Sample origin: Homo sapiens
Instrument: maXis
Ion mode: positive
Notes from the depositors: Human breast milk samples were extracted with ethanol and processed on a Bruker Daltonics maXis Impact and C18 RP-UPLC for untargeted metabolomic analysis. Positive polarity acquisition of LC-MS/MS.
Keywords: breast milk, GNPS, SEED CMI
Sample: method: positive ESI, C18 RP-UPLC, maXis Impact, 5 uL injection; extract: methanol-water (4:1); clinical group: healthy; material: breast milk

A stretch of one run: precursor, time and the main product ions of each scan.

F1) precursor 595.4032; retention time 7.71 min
```
109.1016  9
136.0782  5
151.0740  5
175.0119  4
177.0020  5
301.1482  10
301.1945  5
303.1798  7
317.1783  74
318.1878  23
319.1599  9
320.1591  5
335.1899  100
336.1513  4
336.1927  22
353.1976  5
418.3198  5
543.3276  4
```

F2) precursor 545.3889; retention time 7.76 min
```
162.9739  6
171.0278  6
183.1147  5
225.0042  6
236.0154  5
239.1835  7
264.2744  9
276.0450  5
317.1773  100
318.1814  17
319.1854  7
335.1895  100
336.1891  11
341.3026  9
343.1871  8
398.7958  7
494.0972  6
528.4718  8
```

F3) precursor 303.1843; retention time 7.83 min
```
164.0729  5
167.0774  7
189.0802  6
261.1346  12
267.1618  13
267.1931  6
285.0652  5
285.1750  31
286.1858  5
303.1842  100
```

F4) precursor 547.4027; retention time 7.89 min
```
253.1416  2
293.1758  21
294.1859  6
311.1901  100
311.2407  4
312.1921  26
313.1800  3
314.2166  2
315.1785  2
329.2005  99
330.2011  19
334.2162  2
347.2158  4
413.2897  2
420.3199  2
451.3334  2
478.3617  2
506.3543  2
```

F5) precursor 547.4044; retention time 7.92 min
```
146.9946  6
173.0781  5
203.0172  4
231.0454  4
267.0416  4
269.0845  4
293.1739  15
294.1864  8
311.1890  100
312.1996  13
322.2109  4
329.1996  92
329.2469  5
333.1331  4
340.9713  4
343.9316  4
440.8141  5
488.2943  4
```

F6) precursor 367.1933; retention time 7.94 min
```
97.9686  9
131.0063  9
141.0195  13
146.1073  9
151.0085  9
153.0080  8
157.0206  8
159.0851  8
183.0294  7
192.0529  8
205.0381  8
211.0692  9
227.0648  8
249.0743  14
264.2685  10
267.0908  13
365.1256  10
367.1977  100
```

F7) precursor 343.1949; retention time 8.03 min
```
129.0674  8
133.0315  6
142.9944  5
147.0040  6
147.0441  6
165.0146  6
166.9981  6
171.0326  5
189.0435  8
241.0859  5
242.0815  7
253.1139  5
267.0968  7
281.1064  5
287.1657  6
343.1952  100
```

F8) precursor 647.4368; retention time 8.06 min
```
174.0452  4
184.0704  5
281.1391  5
297.9321  5
319.1964  11
325.2027  7
331.2135  5
337.1018  6
337.2067  10
343.1951  100
344.1985  23
347.1937  4
355.2177  8
361.2049  49
362.2039  14
367.1941  31
645.4173  5
645.5773  5
```

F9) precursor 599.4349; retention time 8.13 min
```
319.1956  25
321.2320  2
337.2051  100
338.2096  21
339.2076  3
355.2145  20
356.2165  3
```

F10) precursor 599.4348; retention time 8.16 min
```
319.1940  21
320.1959  9
321.2273  5
337.2048  100
338.2091  17
339.2108  4
355.2126  13
```

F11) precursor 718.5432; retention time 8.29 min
```
95.0835  4
123.1163  6
135.1192  4
164.0145  5
165.0185  6
184.0732  100
185.0792  10
265.2598  4
282.2716  6
308.2894  5
337.2034  9
339.2816  6
399.2827  4
477.2285  5
506.3667  6
577.5174  66
578.5217  26
579.5256  10
```

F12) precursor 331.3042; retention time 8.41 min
```
105.0273  30
109.0779  30
133.0129  37
149.0580  85
169.0980  27
218.8678  52
219.8878  32
236.8855  29
268.0717  31
295.1920  59
313.2042  100
313.3056  29
322.3421  39
```

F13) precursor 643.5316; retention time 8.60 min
```
175.0318  6
184.0719  100
221.1122  6
236.2354  6
240.8941  7
264.2622  6
274.0050  7
338.1063  6
339.2901  8
340.2971  9
341.3094  6
347.1831  6
560.4316  9
610.3704  6
641.4341  26
641.5134  13
641.9314  38
643.5286  75
```

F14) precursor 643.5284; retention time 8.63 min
```
149.1349  9
184.0733  35
262.1318  8
263.1449  7
265.1298  7
284.8140  7
333.1964  6
335.1418  6
337.1387  6
339.2201  12
339.2791  6
379.1737  5
380.9644  5
384.1281  7
522.2449  6
641.4315  29
641.9214  16
643.5260  100
```

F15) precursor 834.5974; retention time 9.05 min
```
123.1181  5
184.0726  30
236.2411  14
264.2686  100
265.2691  18
282.2794  23
462.4687  6
474.4674  13
475.4856  4
492.4810  39
493.4864  9
494.5009  4
575.5087  6
650.5445  5
651.5347  17
654.6099  7
816.5920  10
817.5857  5
```

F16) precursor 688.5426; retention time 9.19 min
```
184.0748  12
224.2392  8
236.2374  38
237.2384  4
244.2299  6
252.2692  25
264.2695  100
265.2715  21
282.2798  12
478.4709  7
479.4727  5
490.4659  23
491.4640  11
492.4810  6
493.4799  6
508.4687  13
509.4664  5
671.5291  6
```

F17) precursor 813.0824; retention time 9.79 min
```
117.0899  6
157.1252  4
175.1299  4
184.0739  100
207.9984  3
313.1968  4
331.2088  3
389.2462  4
447.2914  9
505.3405  9
506.3475  3
563.3799  6
621.4203  7
622.4207  4
679.4634  7
680.4659  4
737.5169  5
795.5502  5
```

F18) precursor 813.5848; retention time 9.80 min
```
117.0924  6
175.1325  3
184.0743  100
185.0760  6
207.9998  3
233.1745  5
389.2528  4
447.2924  6
448.2979  3
505.3295  6
563.3809  10
564.3721  5
621.4187  10
679.4645  9
737.5068  7
795.5462  6
796.5332  3
810.5897  3
```

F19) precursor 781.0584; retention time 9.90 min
```
85.1011  7
118.0963  6
155.0796  7
175.1327  12
184.0751  100
203.1305  10
233.1832  10
264.2692  16
387.2917  9
389.3059  22
391.3118  9
417.2509  20
475.2954  13
533.3290  15
534.3334  8
649.4213  7
650.4130  6
766.4979  6
```

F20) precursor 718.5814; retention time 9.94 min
```
128.1044  7
157.1158  7
184.0740  46
227.1252  6
236.2374  7
254.1510  7
264.2672  16
266.2847  33
272.2613  10
284.2984  26
520.5079  14
538.5236  100
539.5217  57
540.5222  7
556.5312  32
557.5261  10
576.5076  11
579.5195  6
```

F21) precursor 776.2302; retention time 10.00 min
```
223.0642  33
225.0491  13
281.0540  11
285.0098  18
299.0626  41
300.0584  9
301.0579  12
303.0227  8
355.0695  100
356.0708  28
357.0672  19
359.0283  36
360.0287  19
371.0991  26
372.0990  13
373.0742  11
429.0900  17
430.0944  9
```

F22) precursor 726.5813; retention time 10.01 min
```
105.0733  6
175.1448  11
184.0722  7
252.2683  7
262.2530  100
263.2558  12
264.2686  41
280.2678  19
337.2747  50
338.2784  16
339.2885  29
390.2725  17
528.5184  8
546.5187  9
547.5327  11
548.5266  6
708.5782  14
723.5546  10
```

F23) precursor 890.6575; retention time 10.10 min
```
108.0918  3
236.2336  4
247.2449  2
252.2694  7
264.2700  100
265.2696  17
282.2778  22
283.2830  5
518.5231  5
519.5399  3
530.5309  18
531.5315  6
532.5413  6
548.5391  50
549.5393  23
550.5518  3
872.6491  9
873.6429  6
```

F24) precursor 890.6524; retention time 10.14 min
```
234.0609  7
252.2691  14
253.2753  6
264.2690  100
265.2698  27
265.3069  6
282.2780  24
284.2875  6
518.5267  9
530.5289  15
531.5307  10
532.5405  6
548.5411  41
549.5447  30
550.5407  9
872.6456  19
873.6608  12
874.6510  6
```

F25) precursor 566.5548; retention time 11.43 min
```
97.0650  4
111.1137  3
115.9642  5
203.1060  3
252.2670  17
264.2673  100
265.2766  11
266.2678  3
281.0104  3
282.2818  18
283.2824  7
310.3085  5
548.5417  3
```

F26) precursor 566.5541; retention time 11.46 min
```
119.9601  7
208.2187  5
237.2542  6
247.2451  6
252.2691  16
264.2696  100
265.2698  22
276.0587  6
282.2787  27
283.2789  6
299.3039  6
311.3271  6
328.9998  7
335.1511  5
373.0214  5
534.7618  5
```
